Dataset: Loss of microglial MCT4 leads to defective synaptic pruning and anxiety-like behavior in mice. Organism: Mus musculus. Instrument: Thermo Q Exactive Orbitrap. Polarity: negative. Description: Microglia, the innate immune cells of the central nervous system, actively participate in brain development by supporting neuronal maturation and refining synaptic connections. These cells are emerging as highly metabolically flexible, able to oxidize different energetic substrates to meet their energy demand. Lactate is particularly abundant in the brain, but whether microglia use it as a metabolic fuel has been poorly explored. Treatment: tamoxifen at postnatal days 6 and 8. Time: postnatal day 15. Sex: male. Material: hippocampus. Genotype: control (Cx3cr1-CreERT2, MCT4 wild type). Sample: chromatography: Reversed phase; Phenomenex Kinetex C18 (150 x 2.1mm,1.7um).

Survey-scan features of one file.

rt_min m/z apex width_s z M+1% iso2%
0.03 83.023 8.3e5 11 - - -
0.11 98.023 1.2e5 7 - - -
0.11 115.050 1.2e5 38 - - -
0.17 94.979 1.3e6 4 - - -
0.18 116.927 9.1e5 4 - - -
0.18 155.000 3.0e5 4 - - -
0.20 94.979 1.2e6 2 - - -
0.26 98.023 1.1e5 4 - - -
0.27 116.927 9.3e5 6 - - -
0.27 155.000 2.9e5 5 - - -
0.27 140.985 1.1e5 20 - - -
0.30 155.000 2.7e5 3 - - -
0.39 94.979 1.2e6 11 - - -
0.39 116.927 9.3e5 17 - - -
0.39 83.023 5.9e5 7 - - -
0.39 141.016 2.9e5 3 - - -
0.39 155.000 2.7e5 5 - - -
0.42 141.016 2.6e5 2 - - -
0.44 74.023 1.4e5 14 - - -
0.44 117.927 1.3e5 17 - - -
0.44 103.013 1.1e5 28 - - -
0.44 99.018 9.9e4 36 - - -
0.49 188.971 1.7e5 10 - - -
0.49 160.976 1.1e5 10 - - -
0.51 325.065 2.7e5 1 - - -
0.51 202.987 2.5e5 11 1 6 -
0.51 159.526 1.7e5 3 2 13 -
0.52 303.083 4.0e6 2 1 12 2
0.52 285.072 8.7e5 2 1 12 -
0.52 320.062 5.6e5 2 1 12 -
0.52 151.037 3.5e5 2 2 13 -
0.52 217.002 3.0e5 11 - - -
0.52 302.051 1.5e5 2 1 11 -
0.52 403.008 1.4e5 2 1 19 25
0.52 129.018 2.0e5 2 - - -
0.52 257.993 1.1e5 2 1 14 -
0.53 96.959 1.1e6 2 - - -
0.53 565.047 9.7e5 2 1 19 6
0.53 606.074 9.5e5 2 1 20 5
0.53 273.966 7.6e5 2 1 11 5
0.53 354.061 7.1e5 3 1 12 5
0.53 371.070 4.7e5 2 1 14 -
0.53 282.020 4.4e5 2 2 19 -
0.53 338.066 4.3e5 5 1 10 4
0.53 188.055 4.1e5 2 1 9 -
0.53 304.061 3.6e5 2 - - -
0.53 275.088 2.0e5 2 1 13 -
0.53 173.008 1.6e5 5 1 10 -
0.53 387.035 1.1e5 2 - - -
0.53 174.039 5.8e7 2 1 7 1
0.53 133.013 5.6e6 2 1 4 1
0.53 130.050 3.6e6 2 1 6 -
0.53 302.533 1.4e6 2 2 22 -
0.53 117.018 9.8e5 2 1 5 -
0.53 147.029 7.4e5 2 1 6 -
0.53 115.002 7.1e5 2 1 6 -
0.53 161.044 4.9e5 2 1 5 -
0.53 114.018 3.7e5 2 - - -
0.53 156.029 3.5e5 2 1 7 -
0.53 305.045 2.9e5 1 1 10 -
0.53 175.037 2.0e5 2 - - -
0.53 71.012 1.7e5 2 - - -
0.53 272.008 1.6e5 2 1 9 -
0.53 261.072 1.4e5 2 1 10 -
0.53 138.969 1.0e5 2 - - -
0.54 434.070 5.4e5 1 1 15 -
0.54 305.068 4.0e5 4 2 27 -
0.54 558.064 2.6e5 2 1 19 -
0.54 404.059 2.4e5 1 - - -
0.54 145.049 1.9e5 2 - - -
0.54 611.144 1.7e5 4 1 29 70
0.54 426.022 1.4e5 3 - - -
0.54 344.038 1.2e5 1 - - -
0.55 259.022 5.0e6 2 1 7 2
0.55 78.957 9.6e5 1 - - -
0.55 168.990 4.1e5 2 - - -
0.55 289.033 4.0e5 3 1 11 -
0.55 519.051 1.2e5 1 - - -
0.55 229.011 2.8e6 2 1 5 2
0.55 323.028 2.1e6 2 1 9 2
0.55 322.044 6.0e5 2 1 12 -
0.55 171.005 2.5e5 3 - - -
0.55 174.946 2.5e5 1 - - -
0.55 522.087 1.7e5 1 - - -
0.55 300.048 1.5e5 2 - - -
0.55 293.999 9.9e4 1 - - -
0.56 356.999 8.1e5 2 1 7 -
0.56 421.005 4.8e5 2 1 11 -
0.56 326.988 3.9e5 1 - - -
0.56 110.984 3.5e5 2 - - -
0.56 196.894 3.4e5 2 - - -
0.56 272.017 2.3e5 2 - - -
0.56 216.928 1.3e5 2 - - -
0.56 420.021 1.2e5 2 - - -
0.56 401.060 1.1e5 2 - - -
0.56 96.968 2.0e7 2 1 0 1
0.56 347.039 8.1e6 2 1 10 2
0.56 78.957 3.9e6 1 - - -
0.56 194.945 3.2e6 2 - - -
0.56 445.016 2.1e6 2 1 11 4
